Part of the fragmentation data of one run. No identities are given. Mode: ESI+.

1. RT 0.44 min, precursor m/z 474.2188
Ion m/z  Rel. Int.
85.0292  23
86.0969  265
87.0993  43
91.0387  27
127.0405  27
132.1026  1000
133.1059  76
134.1097  21
145.0497  104
163.0622  35

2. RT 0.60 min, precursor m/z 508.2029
Ion m/z  Rel. Int.
103.0556  71
120.0812  1000
121.0845  123
131.0506  56
149.0608  101
166.0868  898
167.0906  116
168.0915  41
279.0373  51
365.1009  38

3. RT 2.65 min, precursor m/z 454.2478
Ion m/z  Rel. Int.
84.0818  361
119.0503  204
129.1036  1000
136.0761  700
173.1295  226
185.1276  195
192.0983  183
199.0746  282
237.1246  289
265.1175  192

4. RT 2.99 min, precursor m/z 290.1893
Ion m/z  Rel. Int.
81.0734  256
99.0490  110
102.0922  413
123.1168  462
124.0495  135
128.1103  152
144.9191  112
145.0509  1000
202.1087  666
203.1135  194

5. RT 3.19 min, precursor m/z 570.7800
Ion m/z  Rel. Int.
110.0715  711
129.1022  238
153.1038  219
156.0782  1000
181.1325  211
197.1640  204
211.1412  323
353.2178  293
371.2274  254
440.2477  245

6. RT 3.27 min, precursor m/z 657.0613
Ion m/z  Rel. Int.
86.0942  325
129.1045  704
153.0789  309
173.1317  460
205.0977  483
240.1277  412
243.1391  331
305.0840  508
375.0733  1000
524.2340  334

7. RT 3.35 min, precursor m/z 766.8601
Ion m/z  Rel. Int.
175.1185  375
183.1503  1000
211.1455  340
286.0902  259
314.1393  303
331.1753  252
340.1804  263
398.2469  320
512.2947  447
696.3762  248

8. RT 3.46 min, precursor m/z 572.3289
Ion m/z  Rel. Int.
110.0710  828
183.1506  1000
211.1445  992
252.1093  388
282.1830  391
365.2032  706
379.1696  296
413.7284  383
448.2366  313
519.2614  296

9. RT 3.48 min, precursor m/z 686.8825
Ion m/z  Rel. Int.
110.0741  341
119.0809  1000
183.1515  443
195.0773  398
202.1233  264
205.1187  257
211.1452  670
230.1137  746
252.1080  625
365.2078  325

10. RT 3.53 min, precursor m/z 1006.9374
Ion m/z  Rel. Int.
86.0967  439
213.0878  781
231.0968  613
243.1352  385
310.1761  589
326.1728  1000
330.1682  354
344.1819  391
473.2217  500
540.2649  837

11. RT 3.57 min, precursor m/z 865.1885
Ion m/z  Rel. Int.
116.0702  484
183.1507  854
197.1283  339
201.1233  268
211.1439  681
215.1383  1000
243.1331  286
295.1388  369
298.1765  436
309.1550  316

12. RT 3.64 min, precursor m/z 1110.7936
Ion m/z  Rel. Int.
129.0990  124
183.1493  164
211.1456  258
212.1490  145
286.1763  1000
287.1847  226
385.2472  108
917.4943  108
1029.4640  106
1086.6694  110

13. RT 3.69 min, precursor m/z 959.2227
Ion m/z  Rel. Int.
86.0999  71
171.1129  48
183.1495  230
184.1534  48
189.1227  129
190.1287  50
211.1445  309
286.1768  1000
287.1778  249
385.2463  69

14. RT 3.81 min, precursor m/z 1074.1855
Ion m/z  Rel. Int.
183.1497  250
189.1230  91
211.1457  255
212.1479  72
215.1388  81
229.1568  69
286.1764  1000
287.1790  196
288.1805  103
571.8309  67

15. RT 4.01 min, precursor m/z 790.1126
Ion m/z  Rel. Int.
129.1023  543
171.1137  253
181.0973  246
217.1390  294
226.1189  315
244.1668  1000
268.1303  308
339.2082  445
582.3593  315
753.4384  474

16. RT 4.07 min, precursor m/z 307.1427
Ion m/z  Rel. Int.
131.0009  186
149.0106  129
155.0392  321
173.0476  405
191.0593  734
191.0880  125
209.0710  1000
210.0761  152
247.0868  232
265.0954  135

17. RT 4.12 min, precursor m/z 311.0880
Ion m/z  Rel. Int.
92.0517  129
108.0470  302
154.0654  183
156.0150  319
156.0810  1000
173.0623  156
218.0285  160
230.0848  108
245.1084  234
311.0863  243

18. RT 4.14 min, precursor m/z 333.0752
Ion m/z  Rel. Int.
108.0491  95
123.1231  99
133.0700  171
155.1116  99
161.0548  92
177.0580  135
187.0170  91
223.9758  95
312.0875  89
333.0731  1000

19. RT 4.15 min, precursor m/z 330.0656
Ion m/z  Rel. Int.
92.0555  290
108.0469  728
125.0429  326
155.0770  265
156.0163  355
156.0813  1000
198.0266  251
212.0396  434
218.0302  312
251.0370  265

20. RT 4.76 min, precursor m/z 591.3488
Ion m/z  Rel. Int.
91.0549  41
105.0689  35
117.0671  40
184.0719  29
191.0833  48
233.1331  315
234.1346  77
278.1907  1000
279.1952  219
280.1934  57

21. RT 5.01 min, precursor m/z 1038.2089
Ion m/z  Rel. Int.
115.0886  332
169.1334  374
183.1500  451
197.1278  386
198.1240  255
209.0984  253
211.1423  378
226.1199  1000
327.1682  263
410.2386  390

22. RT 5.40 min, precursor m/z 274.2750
Ion m/z  Rel. Int.
137.0578  108
147.1146  120
192.0960  105
219.0872  107
248.8357  105
253.0110  103
256.2642  260
257.9165  118
263.0367  138
274.2751  1000

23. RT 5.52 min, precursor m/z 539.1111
Ion m/z  Rel. Int.
124.9989  135
184.0735  397
256.1412  93
331.1510  92
347.1547  94
466.1057  99
480.0932  140
482.0905  106
511.0967  109
539.1118  1000

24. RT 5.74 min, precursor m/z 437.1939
Ion m/z  Rel. Int.
149.1007  95
228.9342  103
284.9458  103
303.1166  151
311.9512  94
312.9491  101
358.9307  101
367.2485  92
380.0161  98
437.1920  1000

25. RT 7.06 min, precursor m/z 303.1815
Ion m/z  Rel. Int.
121.0133  463
137.0100  612
138.9865  184
153.0045  518
155.0191  285
171.0155  1000
189.0253  206
219.0860  188
221.1047  248
237.0988  270

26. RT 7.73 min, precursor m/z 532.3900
Ion m/z  Rel. Int.
172.0977  127
189.0527  134
216.9563  121
254.1029  147
268.9629  121
307.2575  138
353.1397  127
361.2695  129
499.1219  160
532.3935  1000

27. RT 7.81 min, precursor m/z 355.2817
Ion m/z  Rel. Int.
100.1277  104
117.0724  111
140.0903  111
141.0708  120
204.9242  140
230.1384  102
232.1395  120
237.1790  126
296.1539  99
355.2801  1000

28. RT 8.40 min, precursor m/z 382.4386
Ion m/z  Rel. Int.
111.1148  123
124.9054  136
153.1323  117
184.0723  147
184.8886  119
185.0154  218
188.9403  119
214.2525  324
223.9803  126
382.4407  1000

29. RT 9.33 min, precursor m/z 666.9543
Ion m/z  Rel. Int.
87.0434  1000
88.0526  420
90.9770  685
175.1316  510
184.8875  735
284.8145  460
359.2033  505
365.1154  410
417.2507  455
646.9373  430

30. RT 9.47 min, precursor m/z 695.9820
Ion m/z  Rel. Int.
47.9564  273
87.0461  1000
88.0475  296
115.0781  327
117.0937  762
157.1257  292
175.1405  569
226.9529  512
341.2043  273
342.7737  365

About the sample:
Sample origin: Homo sapiens
MS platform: maXis
Sample: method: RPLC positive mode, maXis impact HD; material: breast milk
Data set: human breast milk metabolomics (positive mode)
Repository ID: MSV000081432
